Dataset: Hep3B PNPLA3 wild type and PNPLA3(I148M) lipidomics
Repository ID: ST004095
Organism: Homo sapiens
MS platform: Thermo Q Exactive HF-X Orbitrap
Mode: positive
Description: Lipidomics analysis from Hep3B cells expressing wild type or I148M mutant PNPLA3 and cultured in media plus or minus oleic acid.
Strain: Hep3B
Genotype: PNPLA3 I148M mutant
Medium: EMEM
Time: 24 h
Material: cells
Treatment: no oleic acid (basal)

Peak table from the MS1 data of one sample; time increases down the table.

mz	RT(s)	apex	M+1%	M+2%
1005.857	1307	1.0e6	-	-
1061.930	1307	9.7e5	-	-
1325.192	1308	4.6e6	-	-
1324.178	1308	3.2e6	-	-
982.878	1308	1.2e6	-	-
724.661	1308	9.9e5	-	-
681.483	1308	9.1e5	-	-
689.563	1308	8.6e5	-	-
663.453	1309	4.4e6	44	-
1034.911	1309	3.7e6	74	-
746.656	1309	3.4e6	-	-
673.588	1309	2.9e6	47	-
951.836	1309	1.3e6	58	-
1027.911	1309	1.2e6	85	-
1062.942	1310	7.2e6	66	30
998.910	1310	5.5e6	61	-
1276.190	1310	2.6e6	-	-
876.800	1310	2.4e6	58	-
925.819	1310	2.3e6	55	-
1952.871	1310	2.2e6	-	-
1333.248	1310	1.9e6	105	-
904.829	1310	1.5e6	-	-
852.799	1310	1.3e6	-	-
851.789	1310	1.2e6	-	-
273.185	1310	1.0e6	-	-
996.896	1310	8.5e5	-	-
1300.261	1311	5.1e6	110	-
680.480	1311	1.8e6	-	-
1924.849	1311	1.6e6	159	-
724.514	1311	6.8e5	-	-
688.520	1311	6.5e5	-	-
760.672	1312	1.1e6	-	-
725.609	1312	7.7e5	-	-
1897.743	1313	6.6e6	66	30
1931.818	1313	5.8e6	149	106
1896.770	1313	4.7e6	-	-
210.306	1313	4.6e6	-	-
1272.154	1313	3.9e6	114	46
210.417	1313	3.4e6	-	-
210.194	1313	3.3e6	48	-
994.938	1313	2.8e6	-	-
993.936	1313	2.8e6	-	-
301.288	1313	2.7e6	28	-
210.312	1313	2.1e6	-	-
1290.209	1313	1.6e6	118	-
210.201	1313	1.5e6	-	-
737.695	1313	1.5e6	62	47
210.424	1313	1.4e6	-	-
1034.969	1313	9.7e5	-	-
625.591	1313	7.8e5	-	-
647.572	1313	6.5e5	-	-
214.327	1314	1.3e6	-	-
743.640	1314	9.1e5	-	-
1033.968	1314	9.0e5	-	-
751.636	1315	2.9e6	63	-
724.604	1315	2.8e6	-	-
1996.855	1315	2.0e6	61	-
537.535	1315	9.4e5	-	-
1008.895	1315	6.7e6	68	-
729.659	1315	3.0e6	55	-
1281.217	1315	1.9e6	82	-
864.838	1315	1.3e6	64	-
1007.840	1316	4.1e6	49	19
1042.934	1316	2.9e6	86	50
603.534	1316	2.8e6	-	-
1955.787	1316	1.8e6	111	91
996.036	1316	1.5e6	64	-
1028.956	1316	1.4e6	50	-
702.538	1316	1.1e6	-	-
246.723	1316	9.8e5	-	-
1026.937	1316	8.8e5	-	-
546.284	1316	7.9e5	-	-
1929.773	1317	6.8e6	115	83
952.246	1317	3.2e6	-	-
1003.943	1317	2.1e6	-	-
658.510	1317	1.3e6	-	-
282.279	1317	1.2e6	-	-
438.379	1317	1.0e6	-	-
659.598	1317	9.8e5	-	-
686.656	1317	7.4e5	-	-
246.730	1317	7.0e5	-	-
1016.919	1318	8.0e6	85	26
577.518	1318	7.6e6	51	-
981.824	1318	6.9e6	67	21
969.655	1318	4.2e6	-	-
970.673	1318	3.2e6	-	-
953.241	1318	3.1e6	-	-
961.806	1318	3.1e6	-	-
214.330	1318	2.2e6	-	-
961.751	1318	1.5e6	-	-
240.219	1318	1.4e6	-	-
240.226	1318	1.3e6	-	-
961.444	1318	1.1e6	64	-
954.228	1318	1.1e6	-	-
240.470	1318	1.1e6	-	-
644.495	1318	9.2e5	-	-
204.098	1318	8.6e5	-	-
240.477	1318	8.4e5	-	-
637.624	1318	8.2e5	-	-
302.790	1318	7.1e5	-	-
